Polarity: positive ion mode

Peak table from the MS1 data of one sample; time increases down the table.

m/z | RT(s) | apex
290.139 | 421 | 1.3e4
464.703 | 421 | 1.2e4
487.905 | 421 | 1.2e4
486.777 | 421 | 1.1e4
958.540 | 421 | 1.0e4
940.531 | 421 | 1.0e4
341.639 | 421 | 7.6e3
459.217 | 421 | 7.5e3
271.980 | 421 | 7.5e3
503.289 | 421 | 6.5e3
501.528 | 421 | 6.2e3
752.938 | 421 | 5.6e3
963.956 | 421 | 5.2e3
769.910 | 421 | 4.9e3
252.649 | 422 | 9.8e3
773.959 | 422 | 4.6e3
500.801 | 422 | 1.1e4
782.451 | 422 | 9.2e3
491.795 | 422 | 8.1e3
530.298 | 423 | 3.6e4
531.307 | 423 | 2.9e4
522.556 | 423 | 1.0e4
533.305 | 423 | 8.4e3
184.073 | 423 | 3.4e4
528.918 | 423 | 3.1e4
527.615 | 423 | 3.1e4
531.538 | 423 | 9.8e3
541.293 | 423 | 7.6e3
312.161 | 423 | 6.7e3
532.807 | 423 | 5.1e3
273.674 | 423 | 2.0e4
794.990 | 423 | 1.1e4
529.123 | 423 | 9.2e3
514.648 | 423 | 7.0e3
289.651 | 423 | 6.8e3
282.673 | 424 | 3.7e4
294.188 | 424 | 2.5e4
311.163 | 424 | 1.3e4
814.007 | 424 | 8.8e3
442.389 | 424 | 5.3e3
535.861 | 424 | 3.6e4
552.332 | 424 | 3.5e4
797.034 | 424 | 1.3e4
291.646 | 424 | 1.0e4
814.015 | 424 | 8.7e3
272.659 | 424 | 6.4e3
240.099 | 424 | 5.0e3
541.795 | 424 | 4.7e3
535.357 | 424 | 2.9e4
554.335 | 424 | 1.7e4
303.192 | 424 | 9.4e3
375.214 | 424 | 8.7e3
314.030 | 424 | 5.4e3
290.662 | 425 | 3.9e4
600.402 | 425 | 1.6e4
808.029 | 425 | 1.5e4
388.202 | 425 | 4.9e3
571.303 | 425 | 4.9e3
370.367 | 425 | 4.4e3
580.289 | 425 | 4.3e3
625.312 | 425 | 1.5e4
592.346 | 425 | 1.2e4
626.303 | 425 | 1.0e4
839.521 | 425 | 7.8e3
630.302 | 425 | 5.0e3
847.513 | 425 | 4.6e3
546.777 | 425 | 2.8e4
323.638 | 425 | 1.3e4
614.336 | 425 | 7.9e3
315.650 | 425 | 5.9e3
546.894 | 425 | 5.8e3
332.624 | 426 | 6.3e3
646.278 | 426 | 1.8e4
478.328 | 426 | 7.5e3
631.330 | 426 | 2.1e4
535.333 | 427 | 8.8e3
339.288 | 427 | 9.7e3
441.297 | 427 | 6.8e3
724.530 | 427 | 5.6e3
367.320 | 428 | 1.9e4
490.329 | 428 | 1.9e4
508.572 | 428 | 1.3e4
97.991 | 428 | 1.0e4
503.243 | 428 | 9.9e3
400.273 | 428 | 5.4e3
123.040 | 428 | 4.9e3
475.281 | 428 | 1.0e4
403.283 | 428 | 2.8e4
237.219 | 428 | 1.2e4
329.265 | 428 | 1.1e4
221.120 | 428 | 8.3e3
556.352 | 428 | 4.4e3
588.342 | 429 | 1.4e4
81.521 | 429 | 1.3e4
513.294 | 429 | 1.1e4
413.221 | 429 | 9.9e3
572.613 | 429 | 7.9e3
286.681 | 429 | 7.6e3
351.250 | 429 | 4.9e3
219.210 | 429 | 4.8e3
651.326 | 429 | 4.5e3
311.255 | 429 | 1.6e4
634.338 | 429 | 1.4e4
184.112 | 429 | 1.2e4
550.810 | 429 | 1.1e4
303.661 | 429 | 7.4e3
458.800 | 429 | 4.7e3
261.130 | 429 | 4.6e3
488.358 | 429 | 2.0e4
125.083 | 429 | 7.2e3
657.345 | 429 | 5.8e3
450.311 | 429 | 5.3e3
229.142 | 430 | 4.9e3
225.911 | 430 | 7.0e3
110.008 | 430 | 6.5e3
214.917 | 430 | 5.9e3
217.104 | 430 | 5.4e3
706.529 | 430 | 5.0e3
229.139 | 430 | 4.8e3
158.027 | 430 | 2.1e4
371.265 | 430 | 1.3e4
399.770 | 430 | 1.1e4
84.960 | 430 | 8.7e3
142.978 | 430 | 8.5e3
184.985 | 430 | 6.5e3
627.533 | 430 | 6.3e3
603.534 | 430 | 5.6e3
400.267 | 430 | 5.3e3
494.316 | 430 | 4.4e3
605.549 | 431 | 5.2e3
215.092 | 431 | 4.6e3
279.092 | 431 | 1.6e4
115.963 | 431 | 6.3e3
282.635 | 432 | 1.8e4
359.150 | 432 | 1.5e4
867.538 | 432 | 1.4e4
567.273 | 432 | 7.1e3
347.193 | 432 | 6.4e3
833.582 | 432 | 6.1e3
357.145 | 432 | 5.0e3
422.724 | 432 | 4.6e3
285.221 | 432 | 2.4e4
267.210 | 432 | 7.8e3
502.261 | 433 | 1.1e4
422.729 | 433 | 5.3e3
484.249 | 433 | 1.8e4
244.654 | 433 | 1.1e4
300.289 | 433 | 7.2e3
388.391 | 433 | 6.3e3
794.594 | 433 | 5.0e3
254.158 | 433 | 4.7e3
735.416 | 433 | 1.7e4
950.617 | 433 | 4.8e3
563.281 | 433 | 4.7e3
522.249 | 433 | 3.4e4
477.315 | 433 | 3.2e4
716.592 | 433 | 2.0e4
953.621 | 433 | 2.0e4
975.611 | 433 | 1.6e4
478.321 | 433 | 1.4e4
450.332 | 433 | 1.4e4
261.643 | 433 | 1.0e4
283.137 | 433 | 7.6e3
760.868 | 433 | 7.4e3
737.436 | 433 | 7.1e3
991.601 | 433 | 6.9e3
427.259 | 433 | 6.2e3
263.234 | 433 | 5.7e3
504.779 | 433 | 5.2e3
469.112 | 434 | 3.9e4
392.292 | 434 | 3.8e4
470.544 | 434 | 2.2e4
470.691 | 434 | 1.7e4
423.286 | 434 | 1.6e4
987.566 | 434 | 1.5e4
449.313 | 434 | 1.4e4
265.166 | 434 | 1.3e4
926.551 | 434 | 9.8e3
470.818 | 434 | 7.8e3
429.779 | 434 | 6.6e3
717.962 | 434 | 5.9e3
735.568 | 434 | 5.6e3
282.143 | 434 | 1.0e4
508.604 | 434 | 2.3e4
456.623 | 435 | 9.4e3
441.783 | 435 | 5.8e3
507.327 | 435 | 5.4e3
273.663 | 435 | 9.8e3
510.622 | 435 | 6.7e3
274.168 | 435 | 5.9e3
379.283 | 435 | 1.9e4
565.265 | 435 | 5.4e3
441.778 | 435 | 4.9e3
274.673 | 436 | 9.9e3
401.268 | 436 | 7.4e3
209.119 | 436 | 5.5e3
445.123 | 436 | 6.8e3
341.305 | 436 | 3.4e4
485.113 | 436 | 8.9e3
768.578 | 436 | 6.0e3
282.277 | 436 | 5.3e3
893.556 | 436 | 4.5e3
867.541 | 437 | 1.6e4
282.635 | 437 | 2.0e4
421.270 | 437 | 5.3e3
564.262 | 437 | 1.8e4
317.179 | 437 | 1.6e4
104.106 | 437 | 1.1e4
538.384 | 437 | 1.0e4
335.150 | 437 | 1.0e4
560.369 | 437 | 7.1e3
354.292 | 437 | 6.5e3
526.549 | 437 | 4.8e3
598.383 | 438 | 1.2e4
582.232 | 438 | 5.2e3
570.281 | 438 | 4.7e3
478.328 | 438 | 1.0e4
751.411 | 438 | 1.4e4
265.650 | 438 | 1.1e4
487.246 | 439 | 5.9e3
492.572 | 439 | 2.4e4
429.779 | 439 | 6.0e3
508.432 | 439 | 9.3e3
320.332 | 439 | 5.7e3
340.392 | 439 | 5.5e3
245.227 | 439 | 3.7e4
534.368 | 439 | 1.2e4
189.131 | 439 | 8.2e3
460.272 | 439 | 5.0e3
459.771 | 439 | 4.8e3
355.285 | 440 | 3.6e4
439.235 | 440 | 3.4e4
374.259 | 440 | 1.5e4
206.106 | 440 | 7.2e3
423.257 | 440 | 7.2e3
442.789 | 440 | 5.7e3
393.235 | 440 | 5.7e3
536.406 | 440 | 1.5e4
319.192 | 440 | 9.1e3
456.225 | 440 | 5.3e3
335.152 | 440 | 8.0e3
282.635 | 441 | 9.6e3
427.300 | 441 | 6.7e3
110.008 | 441 | 5.1e3
326.304 | 442 | 1.3e4
450.298 | 442 | 4.8e3
125.986 | 442 | 2.6e4
627.534 | 442 | 7.6e3
184.984 | 442 | 7.4e3
217.104 | 443 | 6.5e3
371.265 | 443 | 1.3e4
361.234 | 443 | 1.2e4
234.040 | 443 | 6.9e3
143.959 | 443 | 6.2e3
399.769 | 443 | 9.9e3
125.084 | 443 | 9.1e3
225.911 | 443 | 5.9e3
406.262 | 443 | 4.5e3
140.998 | 444 | 1.2e4
99.512 | 444 | 8.4e3
229.139 | 444 | 5.7e3
496.340 | 444 | 3.2e4
90.507 | 444 | 2.5e4
735.415 | 444 | 1.8e4
518.318 | 444 | 6.5e3
234.044 | 444 | 6.5e3
282.631 | 444 | 5.4e3
134.116 | 444 | 4.5e3
354.284 | 445 | 4.5e3
265.650 | 445 | 9.7e3
530.291 | 445 | 6.6e3
320.329 | 445 | 5.9e3
487.247 | 445 | 5.0e3
492.572 | 445 | 2.6e4
730.523 | 446 | 4.5e3
534.390 | 446 | 7.9e3
199.188 | 446 | 7.7e3
229.142 | 446 | 5.4e3
560.371 | 447 | 2.2e4
435.179 | 447 | 7.4e3
293.227 | 447 | 3.2e4
259.166 | 447 | 1.1e4
717.413 | 447 | 1.0e4
757.555 | 447 | 7.2e3
558.388 | 447 | 7.0e3
389.175 | 447 | 6.9e3
175.147 | 447 | 5.8e3
723.492 | 447 | 5.6e3
769.581 | 447 | 5.5e3
741.531 | 447 | 5.3e3
832.580 | 448 | 3.5e4
383.166 | 448 | 1.7e4
804.549 | 448 | 1.7e4
754.534 | 448 | 1.6e4
782.846 | 448 | 1.3e4
540.344 | 448 | 1.2e4
215.179 | 448 | 1.0e4
735.394 | 448 | 1.0e4
269.227 | 448 | 9.9e3
115.053 | 448 | 8.8e3
128.062 | 448 | 8.8e3
850.553 | 448 | 8.7e3
757.542 | 448 | 7.3e3
666.477 | 448 | 6.6e3
273.183 | 448 | 6.6e3
816.582 | 448 | 6.5e3
287.201 | 448 | 6.4e3
283.206 | 448 | 6.3e3
233.152 | 448 | 6.3e3
742.529 | 448 | 5.8e3
131.085 | 448 | 5.5e3
836.616 | 448 | 5.1e3
382.164 | 448 | 4.6e3
161.131 | 448 | 4.5e3
145.101 | 448 | 4.5e3
201.163 | 448 | 4.3e3
245.154 | 448 | 7.5e3
752.527 | 448 | 5.8e3
207.136 | 448 | 4.6e3
437.197 | 448 | 4.3e3
502.327 | 448 | 8.2e3
584.404 | 448 | 6.2e3
562.423 | 449 | 1.3e4
229.139 | 449 | 5.2e3
735.582 | 449 | 4.8e3
744.593 | 449 | 4.5e3
491.276 | 449 | 5.4e3
196.314 | 449 | 4.6e3
679.415 | 450 | 6.0e3
564.401 | 450 | 4.3e3
146.980 | 450 | 5.1e3
280.098 | 450 | 9.5e3
151.033 | 450 | 8.2e3
241.883 | 450 | 7.6e3
310.310 | 450 | 7.2e3
185.113 | 451 | 5.6e3
256.263 | 451 | 2.3e4
343.286 | 451 | 2.0e4
403.280 | 451 | 9.7e3
381.299 | 452 | 1.8e4
238.222 | 452 | 1.1e4
289.250 | 452 | 5.3e3
352.176 | 452 | 1.9e4
311.151 | 452 | 1.8e4
255.232 | 452 | 9.0e3
334.207 | 452 | 7.7e3
318.227 | 452 | 6.4e3
293.178 | 452 | 6.3e3
219.210 | 452 | 2.4e4
714.737 | 453 | 3.7e4
368.199 | 453 | 3.5e4
473.414 | 453 | 3.0e4
159.076 | 453 | 2.5e4
377.185 | 453 | 2.1e4
484.435 | 453 | 2.0e4
325.139 | 453 | 1.3e4
753.362 | 453 | 1.1e4
529.258 | 453 | 1.0e4
378.183 | 453 | 9.2e3
360.212 | 453 | 7.9e3
714.950 | 453 | 4.6e3
735.670 | 454 | 1.9e4
721.553 | 454 | 7.2e3
585.316 | 454 | 5.9e3
510.450 | 454 | 2.1e4
804.400 | 454 | 1.5e4
563.260 | 454 | 7.1e3
703.449 | 454 | 9.0e3
552.330 | 454 | 7.1e3
777.377 | 454 | 6.3e3
358.163 | 454 | 4.8e3
354.295 | 454 | 4.6e3
327.215 | 455 | 3.3e4
118.065 | 455 | 3.0e4
724.518 | 455 | 1.8e4
245.224 | 455 | 1.8e4
605.549 | 455 | 1.5e4
563.266 | 455 | 8.1e3
633.521 | 455 | 8.1e3
141.067 | 455 | 7.1e3
411.181 | 455 | 6.6e3
157.102 | 455 | 5.7e3
243.210 | 455 | 5.5e3
625.514 | 455 | 5.1e3
378.297 | 455 | 4.7e3
327.218 | 455 | 3.1e4
207.138 | 455 | 3.0e4
359.166 | 455 | 2.6e4
128.062 | 455 | 1.7e4
627.531 | 455 | 1.7e4
115.053 | 455 | 1.7e4
217.158 | 455 | 1.7e4
203.179 | 455 | 1.6e4
223.170 | 455 | 1.5e4
603.532 | 455 | 1.4e4
131.085 | 455 | 1.3e4
249.185 | 455 | 1.3e4
209.153 | 455 | 1.1e4
177.163 | 455 | 1.1e4
346.272 | 455 | 8.9e3
